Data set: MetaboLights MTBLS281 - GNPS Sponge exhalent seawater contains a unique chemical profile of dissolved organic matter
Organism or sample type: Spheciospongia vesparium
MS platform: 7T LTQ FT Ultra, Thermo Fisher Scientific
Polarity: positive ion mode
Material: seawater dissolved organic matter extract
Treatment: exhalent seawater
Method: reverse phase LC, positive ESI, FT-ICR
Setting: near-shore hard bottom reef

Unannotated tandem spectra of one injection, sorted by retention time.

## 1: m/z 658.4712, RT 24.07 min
227.172; I=1000
271.281; I=15
292.055; I=26
308.985; I=31
353.143; I=26
358.199; I=24
359.169; I=18
374.177; I=14
403.303; I=20
415.143; I=66
433.265; I=16
491.257; I=12
495.078; I=36
511.117; I=17
512.179; I=36
530.045; I=26
533.979; I=23
534.844; I=22
536.415; I=24
553.414; I=25
561.699; I=27
572.933; I=14
576.219; I=17
581.176; I=25
598.110; I=38
598.938; I=43
601.280; I=14
611.918; I=14
614.227; I=33
614.777; I=26
615.280; I=13
617.310; I=18
623.165; I=54
626.170; I=13
640.201; I=108
641.191; I=896

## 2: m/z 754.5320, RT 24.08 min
371.390; I=11
413.489; I=17
458.505; I=13
495.078; I=11
527.323; I=19
535.553; I=16
545.374; I=34
549.298; I=16
571.409; I=181
580.918; I=16
626.787; I=33
628.090; I=13
634.777; I=19
654.143; I=19
668.239; I=14
680.250; I=30
695.307; I=1000
718.751; I=14
735.875; I=49
736.578; I=26
737.171; I=12

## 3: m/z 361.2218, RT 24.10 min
185.048; I=102
258.986; I=1000
286.236; I=50
286.829; I=117
343.066; I=20

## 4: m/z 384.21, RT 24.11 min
194.047; I=13
206.924; I=18
208.014; I=38
225.153; I=19
226.161; I=13
252.870; I=16
267.012; I=103
268.089; I=224
271.046; I=10
281.081; I=93
282.110; I=112
310.025; I=15
327.117; I=471
328.082; I=1000
338.266; I=13
341.176; I=11
365.702; I=16
366.308; I=54

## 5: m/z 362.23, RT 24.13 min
185.030; I=49
185.996; I=54
258.921; I=551
259.988; I=1000
287.762; I=194
317.083; I=18
343.202; I=12
344.187; I=59
344.960; I=12
348.056; I=14

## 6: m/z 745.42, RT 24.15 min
327.156; I=45
377.199; I=14
383.236; I=979
384.199; I=1000
385.188; I=622
417.734; I=23
451.462; I=27
462.447; I=12
465.316; I=18
503.498; I=24
509.244; I=23
518.574; I=26
545.444; I=13
555.027; I=11
563.283; I=72
569.215; I=11
584.120; I=11
586.553; I=21
603.732; I=48
604.589; I=31
618.055; I=30
621.743; I=33
649.118; I=33
665.443; I=11
682.609; I=11
685.557; I=66
694.485; I=50
702.124; I=17
703.944; I=13
709.406; I=24
710.321; I=19
714.793; I=13
721.762; I=19
726.881; I=86
727.552; I=103
728.061; I=31

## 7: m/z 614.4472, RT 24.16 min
227.171; I=1000
227.870; I=16
271.296; I=22
288.170; I=27
336.705; I=14
356.101; I=20
359.131; I=49
365.964; I=24
370.975; I=19
382.402; I=16
403.002; I=49
407.145; I=14
457.484; I=27
458.532; I=15
468.281; I=22
473.419; I=14
487.189; I=15
494.601; I=41
505.391; I=27
508.346; I=37
516.134; I=29
522.313; I=20
524.259; I=29
545.236; I=21
548.427; I=13
553.306; I=42
570.126; I=36
570.971; I=41
578.211; I=63
581.981; I=14
584.261; I=25
595.974; I=189
596.529; I=30
597.229; I=820
600.289; I=13
614.442; I=60

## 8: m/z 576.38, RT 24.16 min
375.201; I=1000
376.326; I=200
488.437; I=92
559.085; I=84
574.867; I=263

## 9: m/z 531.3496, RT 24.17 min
305.122; I=66
305.874; I=41
331.212; I=1000
332.200; I=117
403.180; I=44
443.466; I=66
487.471; I=44
513.174; I=133

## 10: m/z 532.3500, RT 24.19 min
234.188; I=45
305.184; I=57
331.203; I=1000
332.137; I=318
404.352; I=78
405.368; I=91
443.227; I=119
488.422; I=56
493.985; I=52
495.523; I=70
496.291; I=71
514.214; I=242
515.034; I=49

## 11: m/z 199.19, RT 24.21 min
58.021; I=67
68.974; I=85
70.031; I=99
70.914; I=102
73.089; I=91
82.097; I=120
82.910; I=299
84.021; I=59
92.994; I=45
94.974; I=55
96.014; I=98
96.867; I=225
97.973; I=168
99.908; I=101
100.932; I=76
105.002; I=69
108.064; I=178
110.072; I=42
110.982; I=136
112.063; I=99
113.933; I=68
115.113; I=61
116.140; I=85
121.025; I=114
122.153; I=182
125.062; I=41
129.146; I=113
139.033; I=129
140.063; I=59
143.111; I=201
153.098; I=198
156.134; I=91
157.189; I=229
171.084; I=201
180.923; I=1000
182.141; I=74

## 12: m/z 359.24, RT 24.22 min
122.985; I=30
132.847; I=36
149.035; I=35
176.983; I=49
203.181; I=37
224.941; I=27
227.197; I=49
243.144; I=51
251.207; I=71
257.293; I=56
259.177; I=51
273.290; I=31
288.033; I=46
291.132; I=32
295.053; I=49
299.197; I=104
300.221; I=39
301.315; I=53
303.146; I=29
306.229; I=26
312.314; I=29
313.337; I=75
314.336; I=107
315.201; I=100
316.124; I=85
317.130; I=34
318.264; I=30
323.303; I=47
324.030; I=64
327.130; I=35
329.290; I=61
331.154; I=74
340.141; I=74
341.147; I=1000
342.101; I=206
349.740; I=36

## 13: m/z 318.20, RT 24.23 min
184.075; I=52
197.196; I=68
201.039; I=53
212.102; I=77
213.209; I=160
215.224; I=87
216.197; I=172
217.163; I=74
218.130; I=97
229.037; I=286
230.074; I=543
232.183; I=48
237.157; I=66
238.089; I=271
239.127; I=75
242.100; I=65
243.021; I=99
244.132; I=280
245.070; I=111
246.130; I=458
251.247; I=78
252.205; I=591
256.161; I=467
257.268; I=108
258.132; I=446
262.278; I=69
267.302; I=249
270.215; I=51
271.243; I=344
272.141; I=1000
274.185; I=56
275.080; I=48
285.104; I=44
290.200; I=144
300.091; I=574
301.208; I=106

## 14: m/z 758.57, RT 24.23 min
248.083; I=26
257.800; I=141
287.044; I=109
289.254; I=392
340.227; I=215
367.077; I=205
440.121; I=110
442.291; I=62
476.282; I=239
484.394; I=673
504.250; I=29
516.194; I=310
521.206; I=181
544.417; I=477
568.174; I=185
577.083; I=36
582.291; I=138
630.389; I=856
699.449; I=135
700.512; I=324
703.833; I=117
715.449; I=122
716.628; I=62
722.370; I=245
731.362; I=82
739.526; I=96
740.251; I=328
740.863; I=1000
741.447; I=610

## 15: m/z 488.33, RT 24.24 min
287.065; I=1000
288.345; I=186
360.215; I=149
395.281; I=163
429.323; I=300
442.009; I=180
460.219; I=169
470.133; I=678
470.833; I=199
471.375; I=451

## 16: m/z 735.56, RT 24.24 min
329.215; I=538
335.047; I=372
348.882; I=447
353.114; I=198
375.726; I=329
377.296; I=133
386.904; I=256
395.397; I=384
399.030; I=152
428.412; I=190
431.173; I=157
452.242; I=141
493.257; I=214
525.512; I=223
532.913; I=464
539.863; I=140
606.161; I=302
632.220; I=134
651.255; I=449
653.244; I=185
661.487; I=192
663.420; I=162
666.798; I=472
671.181; I=328
672.244; I=247
675.690; I=286
678.760; I=166
679.285; I=126
680.894; I=287
693.038; I=123
697.757; I=251
699.334; I=357
707.863; I=210
717.241; I=1000
718.316; I=255
720.947; I=170

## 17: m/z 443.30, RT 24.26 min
177.154; I=18
193.190; I=18
243.195; I=83
247.149; I=12
253.069; I=12
269.149; I=15
294.787; I=15
313.249; I=16
332.182; I=22
341.015; I=16
343.144; I=12
352.979; I=11
354.145; I=11
361.085; I=16
369.140; I=12
379.029; I=14
380.368; I=19
382.387; I=28
383.128; I=15
385.189; I=89
387.259; I=19
389.283; I=19
393.158; I=13
397.015; I=36
398.256; I=20
399.426; I=25
401.157; I=20
405.192; I=16
406.427; I=10
407.121; I=71
410.997; I=25
424.439; I=33
425.129; I=189
426.241; I=18
433.856; I=28
443.306; I=1000

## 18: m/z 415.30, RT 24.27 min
177.037; I=40
190.961; I=55
209.168; I=29
210.184; I=32
229.147; I=80
250.797; I=41
264.099; I=63
269.272; I=45
272.249; I=34
275.166; I=32
285.259; I=52
288.139; I=68
297.254; I=43
304.138; I=37
334.813; I=55
335.384; I=35
337.000; I=56
341.272; I=44
354.393; I=48
355.035; I=71
357.372; I=59
359.053; I=90
360.053; I=96
361.084; I=60
369.211; I=291
370.129; I=57
371.189; I=80
379.218; I=42
383.301; I=40
384.102; I=33
387.415; I=40
388.001; I=47
395.339; I=29
397.135; I=1000
397.948; I=189
405.754; I=111

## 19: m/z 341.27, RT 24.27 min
173.203; I=87
174.094; I=848
185.166; I=58
188.210; I=66
208.033; I=112
211.950; I=46
213.103; I=86
214.113; I=47
228.000; I=88
228.972; I=81
239.065; I=116
245.204; I=64
257.102; I=88
267.137; I=62
268.077; I=112
269.268; I=45
277.301; I=83
278.152; I=85
279.247; I=41
281.178; I=117
282.204; I=115
285.045; I=296
295.252; I=157
296.149; I=90
297.281; I=73
298.189; I=82
299.094; I=74
299.802; I=72
305.090; I=123
309.968; I=38
311.152; I=36
313.260; I=224
314.160; I=67
323.192; I=1000
324.080; I=253
326.210; I=171

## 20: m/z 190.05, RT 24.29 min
95.061; I=27
107.089; I=15
126.012; I=13
130.959; I=23
132.085; I=18
134.085; I=29
137.004; I=12
147.049; I=70
147.994; I=76
148.967; I=1000
154.100; I=23
160.957; I=11
162.093; I=111
171.971; I=221
172.975; I=126
175.035; I=24

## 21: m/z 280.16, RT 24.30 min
148.962; I=206
149.902; I=141
164.162; I=12
166.978; I=32
168.012; I=40
204.844; I=401
205.879; I=1000
218.215; I=10
219.142; I=21
224.172; I=11
236.141; I=17
237.183; I=15
244.029; I=25
248.161; I=12
251.931; I=59
260.983; I=26
262.013; I=213
262.958; I=60

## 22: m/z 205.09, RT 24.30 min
104.920; I=19
121.081; I=29
126.980; I=22
133.977; I=21
134.999; I=17
136.118; I=16
138.988; I=16
146.036; I=17
148.944; I=1000
159.198; I=17
160.989; I=17
161.978; I=11
163.211; I=82
164.097; I=66
168.827; I=17
176.137; I=12
177.017; I=114
187.050; I=241
188.217; I=31
190.038; I=30

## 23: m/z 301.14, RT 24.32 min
108.926; I=25
130.876; I=24
133.104; I=20
148.990; I=32
164.077; I=33
169.088; I=22
171.004; I=28
184.989; I=30
214.096; I=44
215.086; I=22
216.866; I=41
218.187; I=26
226.033; I=30
227.272; I=53
229.224; I=76
232.181; I=33
233.017; I=31
240.247; I=113
241.148; I=150
242.107; I=63
243.226; I=55
245.030; I=70
246.887; I=28
254.055; I=27
255.256; I=128
257.243; I=156
259.254; I=38
260.228; I=48
265.242; I=166
266.222; I=30
270.306; I=27
273.073; I=24
282.293; I=137
283.209; I=1000
284.198; I=71
286.007; I=45

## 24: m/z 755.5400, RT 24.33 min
245.961; I=14
297.326; I=14
359.869; I=11
397.373; I=20
405.396; I=25
444.014; I=33
496.892; I=29
550.304; I=52
561.518; I=15
571.167; I=25
571.742; I=25
572.397; I=147
577.261; I=34
607.642; I=59
632.351; I=21
657.967; I=12
674.945; I=54
695.404; I=221
696.396; I=1000
697.269; I=19
697.948; I=30
711.612; I=11
719.502; I=30
727.277; I=61
735.367; I=18
737.276; I=110
738.483; I=20

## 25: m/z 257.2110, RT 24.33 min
111.024; I=10
127.936; I=17
138.068; I=29
144.147; I=12
153.879; I=11
160.084; I=27
172.159; I=14
177.108; I=16
180.848; I=13
183.812; I=12
185.201; I=23
186.093; I=10
190.106; I=17
198.166; I=18
199.061; I=11
201.253; I=12
208.079; I=124
210.158; I=16
214.171; I=20
216.074; I=57
217.039; I=55
222.140; I=10
225.069; I=61
226.047; I=1000
227.201; I=34
228.926; I=35
230.047; I=49
235.123; I=27
240.114; I=288
241.103; I=97
241.820; I=23
243.152; I=48
244.048; I=65

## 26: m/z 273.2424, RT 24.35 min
114.152; I=17
128.000; I=16
133.025; I=21
147.132; I=32
151.004; I=22
160.112; I=17
163.132; I=11
174.198; I=11
175.192; I=19
178.095; I=17
179.079; I=12
185.103; I=31
188.114; I=12
189.188; I=11
191.087; I=26
199.091; I=11
205.047; I=30
211.066; I=31
214.121; I=55
215.184; I=28
217.021; I=19
219.207; I=23
227.202; I=53
228.126; I=39
229.166; I=14
230.114; I=34
231.136; I=153
232.234; I=43
241.286; I=17
245.254; I=101
246.145; I=26
253.268; I=37
255.175; I=1000
256.012; I=92
259.248; I=23

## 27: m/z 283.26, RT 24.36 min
109.106; I=20
121.053; I=13
123.104; I=21
128.982; I=19
133.905; I=13
135.030; I=24
138.859; I=36
143.102; I=13
153.194; I=14
157.112; I=30
163.046; I=17
165.027; I=22
171.121; I=49
181.143; I=23
185.016; I=47
195.081; I=28
198.115; I=23
199.195; I=43
201.119; I=12
213.122; I=35
223.270; I=20
225.224; I=12
227.241; I=52
229.071; I=15
237.058; I=39
238.158; I=33
239.270; I=26
240.221; I=27
241.151; I=85
242.077; I=38
247.163; I=228
248.162; I=36
251.073; I=30
254.999; I=53
265.129; I=1000
265.905; I=49

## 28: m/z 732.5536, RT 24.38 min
256.298; I=43
340.147; I=97
346.323; I=95
382.331; I=46
418.419; I=60
425.336; I=96
431.426; I=112
436.207; I=52
437.195; I=30
438.366; I=34
453.363; I=42
476.291; I=259
478.401; I=153
494.298; I=33
496.475; I=35
518.450; I=73
530.284; I=52
568.750; I=43
576.813; I=68
616.534; I=71
623.699; I=45
630.944; I=39
635.879; I=36
644.293; I=40
651.657; I=99
652.917; I=150
654.111; I=181
655.930; I=110
664.575; I=120
669.090; I=59
696.347; I=120
697.115; I=109
698.409; I=95
700.709; I=59
704.173; I=94
714.211; I=1000

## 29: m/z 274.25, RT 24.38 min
112.138; I=28
131.004; I=18
162.032; I=41
162.992; I=20
163.973; I=27
167.969; I=41
171.004; I=30
171.977; I=105
176.924; I=18
182.051; I=28
185.911; I=52
190.939; I=69
192.147; I=40
196.050; I=55
197.094; I=47
201.020; I=33
202.248; I=43
212.262; I=31
215.039; I=78
215.955; I=92
225.978; I=26
228.264; I=92
229.038; I=76
230.070; I=18
231.021; I=102
232.290; I=55
233.154; I=48
238.126; I=27
239.262; I=30
245.142; I=30
246.064; I=88
247.226; I=76
256.071; I=1000
257.064; I=182
259.095; I=66
260.107; I=47

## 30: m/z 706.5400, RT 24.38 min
230.264; I=192
315.221; I=241
353.319; I=143
373.333; I=368
398.033; I=133
417.279; I=220
427.219; I=407
479.145; I=152
486.571; I=145
504.218; I=237
516.927; I=161
543.365; I=272
545.507; I=477
548.738; I=133
580.276; I=132
581.023; I=534
583.253; I=153
615.198; I=512
625.290; I=487
634.312; I=209
635.273; I=606
644.488; I=316
650.869; I=181
660.043; I=131
661.181; I=522
663.093; I=353
664.331; I=175
670.102; I=749
670.616; I=213
677.150; I=138
678.153; I=304
679.378; I=262
684.993; I=740
688.248; I=978
689.058; I=590
697.560; I=1000

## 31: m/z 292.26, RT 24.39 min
123.003; I=15
127.017; I=13
151.039; I=14
158.126; I=17
166.132; I=13
192.220; I=32
202.154; I=12
204.040; I=15
219.120; I=1000
221.104; I=18
230.141; I=11
232.140; I=22
233.140; I=32
234.072; I=17
234.974; I=25
235.907; I=24
239.203; I=14
246.149; I=86
246.971; I=19
248.262; I=31
249.165; I=11
250.222; I=28
251.031; I=15
256.148; I=30
257.062; I=26
260.047; I=12
264.172; I=33
265.293; I=23
274.080; I=283
275.094; I=47
277.077; I=13
278.242; I=13

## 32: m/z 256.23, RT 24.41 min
81.004; I=19
88.014; I=15
95.008; I=26
109.071; I=16
110.002; I=11
111.114; I=18
111.935; I=13
121.039; I=16
122.131; I=21
125.105; I=12
126.043; I=15
129.972; I=19
134.942; I=43
136.173; I=32
140.090; I=12
149.098; I=28
150.114; I=28
151.999; I=11
154.113; I=11
168.159; I=12
169.969; I=15
172.104; I=14
176.069; I=16
181.947; I=13
185.164; I=15
191.078; I=171
192.125; I=457
199.046; I=25
209.098; I=356
210.128; I=1000
214.092; I=15
224.012; I=12
228.185; I=65
229.040; I=13
238.159; I=164
239.150; I=34

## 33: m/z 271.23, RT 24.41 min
110.903; I=46
124.866; I=23
131.036; I=35
147.132; I=49
151.027; I=39
155.188; I=23
161.202; I=42
172.987; I=30
175.055; I=43
176.949; I=23
183.097; I=66
185.168; I=61
187.035; I=76
188.884; I=30
198.029; I=29
201.162; I=49
203.198; I=52
209.193; I=34
211.002; I=29
212.081; I=89
213.171; I=50
215.050; I=103
221.195; I=85
225.130; I=137
225.902; I=47
227.081; I=67
228.218; I=40
229.039; I=94
230.251; I=38
239.149; I=109
241.010; I=25
243.064; I=117
244.168; I=64
253.144; I=1000
254.180; I=82
262.128; I=26

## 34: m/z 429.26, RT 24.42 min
151.017; I=71
186.148; I=96
199.104; I=81
226.099; I=59
243.074; I=79
259.165; I=55
262.109; I=104
265.124; I=143
283.305; I=54
301.084; I=220
302.306; I=113
303.092; I=220
325.315; I=83
327.215; I=250
334.239; I=60
349.122; I=95
350.150; I=62
367.020; I=149
370.037; I=123
371.220; I=86
373.127; I=202
374.317; I=75
383.382; I=176
384.141; I=154
385.002; I=96
386.338; I=53
387.237; I=176
393.245; I=528
394.236; I=62
397.404; I=125
400.312; I=52
402.401; I=202
410.680; I=117
411.256; I=1000
412.120; I=203
429.258; I=257

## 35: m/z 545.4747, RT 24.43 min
160.975; I=94
229.153; I=89
255.244; I=234
272.913; I=181
277.085; I=83
286.923; I=83
301.182; I=68
314.137; I=74
324.913; I=76
327.236; I=103
341.130; I=89
347.239; I=100
374.242; I=87
410.377; I=130
417.430; I=241
418.362; I=142
429.305; I=197
435.219; I=124
463.395; I=146
465.077; I=141
472.976; I=123
475.182; I=117
487.316; I=231
492.219; I=108
499.257; I=117
500.240; I=147
501.122; I=192
502.365; I=248
503.495; I=562
506.888; I=125
509.159; I=288
513.339; I=81
517.499; I=87
518.232; I=123
527.042; I=1000
528.239; I=574

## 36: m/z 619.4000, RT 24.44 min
281.120; I=127
327.099; I=107
334.098; I=116
356.833; I=205
362.072; I=134
383.063; I=168
410.175; I=280
415.175; I=92
419.217; I=1000
469.181; I=228
481.296; I=134
484.980; I=100
491.503; I=95
499.276; I=342
500.130; I=207
504.916; I=110
513.417; I=125
521.252; I=159
529.140; I=127
533.084; I=93
537.157; I=161
539.173; I=323
541.035; I=207
551.409; I=153
557.361; I=233
561.454; I=315
572.981; I=170
574.507; I=136
575.292; I=145
577.246; I=199
587.537; I=214
600.748; I=441
601.312; I=920
602.206; I=524
609.813; I=125
610.993; I=255

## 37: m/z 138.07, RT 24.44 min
54.083; I=12
82.071; I=32
84.976; I=53
93.004; I=36
95.034; I=66
95.918; I=1000
97.013; I=247
108.091; I=38
110.060; I=293
110.937; I=117
121.104; I=198

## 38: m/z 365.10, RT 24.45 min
149.871; I=33
185.143; I=30
192.054; I=30
203.135; I=55
231.211; I=30
233.282; I=37
236.222; I=35
236.759; I=54
238.203; I=38
245.066; I=41
248.125; I=164
249.200; I=119
254.140; I=40
265.107; I=58
279.015; I=38
282.174; I=56
291.262; I=72
292.311; I=37
295.131; I=60
305.323; I=33
318.196; I=44
319.294; I=113
320.325; I=66
321.285; I=62
323.314; I=30
328.139; I=38
329.215; I=76
333.082; I=64
334.288; I=41
335.208; I=61
337.335; I=31
346.125; I=182
347.018; I=1000
347.924; I=82
350.177; I=95
351.155; I=91

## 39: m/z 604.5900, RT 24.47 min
277.231; I=178
285.205; I=139
294.231; I=154
299.278; I=267
308.057; I=286
327.087; I=139
434.224; I=223
443.336; I=148
458.216; I=426
471.223; I=243
472.280; I=142
476.236; I=705
477.184; I=375
487.148; I=226
490.183; I=305
491.425; I=149
504.076; I=226
515.985; I=295
524.250; I=212
542.230; I=161
545.201; I=170
546.070; I=423
549.087; I=481
556.280; I=196
558.194; I=540
560.290; I=637
561.108; I=325
564.990; I=439
567.510; I=164
569.671; I=224
570.940; I=260
573.364; I=376
577.176; I=192
586.063; I=461
586.984; I=1000
595.807; I=265

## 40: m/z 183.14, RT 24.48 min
59.032; I=18
73.978; I=61
81.078; I=31
84.115; I=13
84.956; I=60
95.073; I=36
96.974; I=30
101.001; I=386
108.946; I=94
110.088; I=28
111.118; I=25
113.014; I=190
117.080; I=36
123.039; I=148
123.980; I=122
125.080; I=76
127.020; I=154
137.095; I=236
138.024; I=31
138.998; I=79
141.066; I=218
141.912; I=910
146.955; I=137
154.993; I=322
160.032; I=29
164.970; I=1000
166.099; I=264
